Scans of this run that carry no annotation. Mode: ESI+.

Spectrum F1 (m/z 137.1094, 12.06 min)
106.067:32 | 106.988:33 | 120.077:38 |
121.086:79 | 122.086:68 | 137.112:100

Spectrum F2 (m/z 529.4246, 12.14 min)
142.970:21 | 159.002:60 | 168.056:19 |
199.141:22 | 227.005:100 | 228.010:19 |
247.262:22 | 248.262:19 | 257.013:25 |
269.031:23 | 279.238:25 | 289.187:20 |
301.240:19 | 325.133:20 | 390.153:29 |
391.271:24 | 393.277:20 | 431.018:19 |
443.402:25 | 485.466:20 | 497.949:24 |
526.420:56 | 526.458:22 | 526.582:21 |
526.735:19 | 527.434:22 | 527.561:28 |
527.674:19

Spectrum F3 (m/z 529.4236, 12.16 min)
108.132:14 | 133.124:14 | 136.179:14 |
159.036:15 | 210.223:11 | 227.064:100 |
276.293:13 | 286.950:13 | 305.308:11 |
361.280:12 | 363.116:15 | 377.278:14 |
395.347:12 | 403.335:13 | 431.139:12 |
460.463:13 | 480.747:24 | 481.751:98 |
482.759:26 | 489.097:13 | 495.508:16 |
525.857:12 | 526.544:48 | 526.840:14 |
527.506:16 | 527.550:24 | 527.670:12

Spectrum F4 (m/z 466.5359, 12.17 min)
127.135:21 | 141.114:22 | 157.072:24 |
159.045:31 | 215.186:18 | 227.061:69 |
253.187:22 | 266.091:31 | 276.300:20 |
283.327:18 | 287.291:21 | 295.077:21 |
312.237:25 | 329.250:19 | 329.326:21 |
331.204:18 | 331.305:21 | 363.106:19 |
380.681:25 | 402.129:19 | 421.426:22 |
427.499:24 | 429.932:24 | 463.517:100 |
464.010:64 | 464.523:67 | 464.741:45 |
465.013:42

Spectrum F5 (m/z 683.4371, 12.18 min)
107.100:44 | 148.150:38 | 150.167:39 |
158.999:66 | 173.123:48 | 189.094:35 |
198.021:36 | 217.165:35 | 226.241:38 |
227.001:100 | 242.987:35 | 266.033:39 |
285.076:36 | 295.012:48 | 363.022:67 |
380.009:36 | 382.080:39 | 441.404:38 |
448.017:37 | 469.047:35 | 551.528:35 |
613.509:54 | 663.624:49 | 680.620:52 |
680.672:53 | 680.869:53 | 681.602:76 |
681.745:58

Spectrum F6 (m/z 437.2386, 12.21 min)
135.003:3 | 163.017:4 | 184.880:4 |
230.976:4 | 242.291:4 | 298.979:3 |
304.112:4 | 337.921:6 | 349.228:4 |
356.350:5 | 371.168:3 | 375.190:4 |
375.272:4 | 376.208:4 | 378.308:4 |
381.228:3 | 386.097:4 | 394.959:4 |
397.022:4 | 406.718:4 | 423.243:4 |
434.140:4 | 434.230:4 | 434.281:4 |
434.342:5 | 435.222:5 | 435.292:5 |
437.235:100

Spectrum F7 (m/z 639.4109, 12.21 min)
131.991:7 | 136.118:5 | 157.095:6 |
183.096:5 | 194.119:7 | 199.094:5 |
215.088:12 | 216.099:5 | 268.958:5 |
283.262:5 | 285.268:6 | 338.232:5 |
469.910:6 | 514.546:5 | 558.552:6 |
569.310:8 | 570.321:7 | 572.409:6 |
592.138:5 | 593.616:5 | 595.490:5 |
603.330:5 | 607.405:5 | 634.047:6 |
636.568:5 | 636.846:6 | 637.366:7 |
639.407:100

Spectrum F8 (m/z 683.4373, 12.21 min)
108.073:6 | 129.986:5 | 158.962:7 |
200.949:6 | 215.085:5 | 226.949:16 |
233.183:7 | 239.237:6 | 263.128:8 |
265.957:5 | 325.050:6 | 357.146:6 |
362.916:6 | 388.283:5 | 405.314:5 |
495.262:8 | 496.286:5 | 498.906:7 |
512.318:6 | 563.402:5 | 568.473:5 |
584.309:5 | 613.346:14 | 635.892:6 |
653.407:6 | 664.441:5 | 681.420:6 |
683.434:100

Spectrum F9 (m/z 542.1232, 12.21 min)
121.101:17 | 136.018:15 | 147.063:18 |
226.949:15 | 232.081:15 | 238.957:17 |
254.280:24 | 261.082:15 | 264.272:14 |
270.973:18 | 285.179:23 | 287.110:14 |
295.983:18 | 373.034:17 | 386.176:15 |
402.942:22 | 405.142:18 | 458.951:17 |
473.186:16 | 484.532:14 | 502.494:35 |
503.490:23 | 504.291:17 | 539.317:39 |
539.844:15 | 540.352:20 | 540.408:15 |
542.122:100

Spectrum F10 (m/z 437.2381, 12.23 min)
150.024:5 | 165.012:6 | 180.135:5 |
184.888:13 | 187.062:6 | 197.967:5 |
272.124:7 | 300.961:6 | 305.015:6 |
309.099:5 | 310.942:5 | 320.859:9 |
353.106:6 | 369.039:5 | 371.158:6 |
373.180:7 | 406.212:6 | 434.159:5 |
434.229:5 | 434.288:4 | 435.235:9 |
435.290:11 | 435.346:6 | 437.234:100

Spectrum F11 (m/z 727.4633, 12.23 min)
122.098:12 | 123.100:7 | 124.082:7 |
158.960:7 | 197.130:6 | 226.949:23 |
295.175:6 | 329.222:5 | 420.871:6 |
422.878:6 | 450.859:6 | 480.561:6 |
488.882:5 | 498.905:5 | 524.868:5 |
601.507:6 | 661.367:6 | 662.504:6 |
685.428:32 | 685.554:6 | 686.432:11 |
687.280:6 | 687.439:9 | 699.997:6 |
725.016:7 | 725.405:6 | 725.600:7 |
727.457:100

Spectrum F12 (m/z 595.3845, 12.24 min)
129.984:6 | 158.965:14 | 187.030:5 |
215.088:7 | 254.283:6 | 254.877:6 |
281.238:7 | 282.314:7 | 294.940:6 |
296.328:7 | 329.240:6 | 362.924:9 |
430.916:5 | 460.920:6 | 462.197:7 |
469.237:6 | 476.273:5 | 508.321:6 |
509.282:6 | 510.571:5 | 525.119:6 |
525.284:21 | 526.294:10 | 538.585:9 |
558.563:6 | 591.436:6 | 593.514:6 |
595.381:100

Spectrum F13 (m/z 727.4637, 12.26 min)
118.121:6 | 122.091:8 | 123.093:6 |
135.096:6 | 190.130:8 | 226.952:19 |
237.106:6 | 291.984:7 | 293.087:6 |
320.861:8 | 360.216:6 | 409.140:9 |
418.993:7 | 430.916:9 | 454.877:6 |
467.103:7 | 523.595:6 | 571.003:6 |
657.368:6 | 685.436:31 | 686.441:19 |
723.427:6 | 724.489:6 | 725.302:6 |
725.431:11 | 725.492:6 | 725.618:6 |
727.461:100

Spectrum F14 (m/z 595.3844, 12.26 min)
158.965:14 | 201.091:7 | 226.947:16 |
227.142:7 | 257.174:7 | 268.297:7 |
331.169:13 | 358.364:8 | 430.918:9 |
490.859:8 | 492.553:10 | 520.580:11 |
524.826:7 | 525.289:30 | 525.361:8 |
525.405:9 | 526.297:10 | 530.522:7 |
552.638:7 | 558.565:7 | 586.927:9 |
592.359:8 | 592.635:9 | 593.256:9 |
593.371:23 | 593.625:10 | 593.686:7 |
595.380:100

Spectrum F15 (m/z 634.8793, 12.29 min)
86.062:12 | 129.985:8 | 158.962:50 |
159.972:8 | 226.950:100 | 227.962:15 |
265.961:11 | 315.262:10 | 331.176:9 |
362.923:84 | 363.931:15 | 402.168:8 |
407.314:9 | 430.915:50 | 431.915:15 |
439.482:10 | 456.334:8 | 483.907:9 |
490.537:9 | 517.257:13 | 524.598:10 |
566.897:24 | 567.817:10 | 572.403:8 |
589.611:10 | 592.577:8 | 599.623:10 |
632.513:13

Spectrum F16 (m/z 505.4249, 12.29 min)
111.078:36 | 163.000:26 | 201.069:26 |
209.138:38 | 251.190:32 | 256.260:27 |
269.303:45 | 270.296:28 | 301.993:26 |
304.982:28 | 430.937:39 | 433.258:30 |
436.096:32 | 437.238:94 | 460.276:32 |
462.375:26 | 463.193:37 | 468.287:37 |
474.809:37 | 502.351:36 | 502.494:95 |
502.801:30 | 503.172:32 | 503.207:30 |
503.290:46 | 503.320:51 | 503.500:100 |
505.419:42

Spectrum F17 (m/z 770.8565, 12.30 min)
109.102:7 | 129.984:10 | 135.005:6 |
158.964:36 | 165.020:7 | 226.779:7 |
226.949:100 | 227.953:15 | 287.926:6 |
340.413:6 | 349.198:7 | 362.927:23 |
363.925:11 | 366.166:8 | 387.934:7 |
430.914:15 | 469.933:13 | 498.896:34 |
500.909:7 | 502.946:7 | 566.883:38 |
605.263:6 | 634.872:11 | 702.867:8 |
707.644:6 | 767.628:7 | 768.456:6 |
768.702:14

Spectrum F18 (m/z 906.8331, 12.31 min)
158.964:12 | 226.239:7 | 226.949:100 |
227.954:16 | 294.936:12 | 336.915:7 |
338.199:10 | 362.928:35 | 371.176:8 |
375.255:8 | 383.057:7 | 430.908:23 |
431.906:8 | 455.329:8 | 456.827:8 |
472.905:7 | 498.898:19 | 566.886:11 |
569.328:7 | 634.874:20 | 702.866:16 |
770.858:38 | 770.951:7 | 838.840:9 |
871.771:10 | 885.555:10 | 903.561:25 |
904.559:17

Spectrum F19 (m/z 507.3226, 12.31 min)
130.120:10 | 159.969:10 | 226.945:8 |
240.273:8 | 256.261:8 | 257.263:8 |
270.306:10 | 282.315:10 | 294.929:10 |
301.107:8 | 317.115:8 | 357.233:8 |
418.246:8 | 421.213:11 | 433.156:8 |
433.252:8 | 437.233:22 | 438.232:9 |
441.297:12 | 457.192:8 | 466.492:12 |
467.544:9 | 499.359:11 | 504.502:15 |
505.316:15 | 505.417:18 | 505.509:9 |
507.326:100

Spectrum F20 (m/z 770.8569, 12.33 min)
150.976:9 | 158.962:37 | 211.096:9 |
226.950:100 | 294.130:9 | 294.934:24 |
298.973:9 | 301.186:8 | 319.932:9 |
362.922:22 | 363.926:16 | 397.261:8 |
424.456:11 | 430.913:61 | 431.915:10 |
444.833:8 | 474.794:8 | 498.898:38 |
499.906:8 | 556.794:9 | 566.898:19 |
634.879:11 | 635.899:9 | 726.630:9 |
736.524:10 | 768.519:8 | 768.604:9 |
770.861:11

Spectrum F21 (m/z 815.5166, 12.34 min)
129.991:6 | 133.985:6 | 141.985:6 |
145.099:6 | 226.946:31 | 227.961:6 |
241.162:6 | 242.924:5 | 268.962:7 |
279.123:6 | 318.002:7 | 347.293:6 |
358.905:6 | 430.911:6 | 455.309:6 |
464.782:5 | 540.888:7 | 546.915:6 |
558.237:5 | 608.900:5 | 611.533:5 |
698.536:5 | 699.551:6 | 770.853:6 |
813.442:6 | 813.547:6 | 813.645:9 |
815.510:100

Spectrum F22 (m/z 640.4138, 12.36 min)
167.108:11 | 186.883:10 | 199.100:14 |
226.944:11 | 252.870:9 | 265.961:10 |
283.255:9 | 302.137:9 | 351.307:9 |
359.094:9 | 466.182:9 | 485.304:11 |
490.178:9 | 508.475:9 | 510.555:9 |
520.524:9 | 539.937:10 | 541.265:11 |
569.311:27 | 573.444:11 | 593.531:10 |
636.922:10 | 637.289:11 | 637.378:12 |
637.520:12 | 638.399:22 | 638.626:10 |
640.410:100

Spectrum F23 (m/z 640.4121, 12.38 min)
122.090:14 | 158.958:16 | 161.134:14 |
222.753:14 | 223.026:13 | 226.951:13 |
240.266:15 | 280.964:14 | 284.310:16 |
300.996:13 | 318.761:13 | 355.091:17 |
368.313:14 | 430.914:13 | 432.957:14 |
435.192:18 | 436.921:14 | 548.973:14 |
553.304:18 | 557.243:13 | 569.314:16 |
592.574:15 | 595.576:14 | 602.846:15 |
607.414:19 | 637.428:23 | 638.518:15 |
640.407:100

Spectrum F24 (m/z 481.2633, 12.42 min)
120.985:5 | 129.070:6 | 137.128:5 |
158.962:6 | 166.086:7 | 173.078:6 |
209.046:5 | 217.102:6 | 226.946:7 |
228.238:7 | 256.281:6 | 285.299:5 |
297.163:5 | 345.912:6 | 362.012:5 |
365.288:6 | 395.128:6 | 418.272:5 |
424.105:6 | 434.310:7 | 441.297:21 |
464.242:5 | 478.318:6 | 478.776:6 |
478.811:5 | 479.329:6 | 479.537:8 |
481.261:100

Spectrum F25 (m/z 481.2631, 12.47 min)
116.105:4 | 150.127:4 | 158.947:6 |
226.951:5 | 227.953:4 | 228.229:5 |
245.107:6 | 254.286:4 | 260.318:5 |
265.952:4 | 322.165:5 | 411.251:4 |
441.292:16 | 442.290:3 | 478.271:5 |
478.304:5 | 478.410:4 | 478.523:3 |
478.789:4 | 479.159:5 | 479.247:4 |
479.297:6 | 479.364:5 | 479.421:5 |
481.261:100

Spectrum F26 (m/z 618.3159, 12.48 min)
133.100:12 | 172.122:11 | 191.144:11 |
226.952:15 | 281.079:11 | 299.026:12 |
315.056:100 | 316.056:31 | 317.054:59 |
318.051:14 | 333.067:50 | 334.070:16 |
335.067:11 | 416.930:13 | 521.226:71 |
522.227:28 | 523.224:35 | 524.229:19 |
543.338:11 | 549.455:18 | 562.242:19 |
565.234:11 | 577.285:63 | 578.296:32 |
579.285:23 | 580.288:31 | 615.339:19 |
616.577:14

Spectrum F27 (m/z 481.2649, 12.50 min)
142.940:6 | 158.959:8 | 219.056:8 |
243.943:6 | 256.268:8 | 259.756:8 |
275.114:7 | 294.936:6 | 297.162:6 |
327.135:9 | 348.002:8 | 375.198:7 |
423.260:6 | 441.297:13 | 442.297:6 |
478.538:11 | 479.232:5 | 481.261:100

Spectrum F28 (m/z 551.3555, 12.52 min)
93.068:7 | 135.009:7 | 189.076:10 |
195.122:7 | 226.955:12 | 254.287:10 |
255.286:7 | 270.327:7 | 307.110:7 |
341.309:10 | 345.247:7 | 347.021:8 |
412.174:9 | 464.519:8 | 465.247:8 |
466.279:8 | 466.537:9 | 467.204:7 |
469.193:7 | 481.265:23 | 494.275:9 |
509.557:8 | 548.454:10 | 548.568:13 |
549.336:12 | 549.450:22 | 549.780:10 |
551.357:100

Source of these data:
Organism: Cyanobacteria
MS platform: maXis
Preparation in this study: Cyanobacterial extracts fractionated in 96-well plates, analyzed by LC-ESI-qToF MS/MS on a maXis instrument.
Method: LC-ESI-qToF MS/MS, maXis
Study: Cyanobacteria
Repository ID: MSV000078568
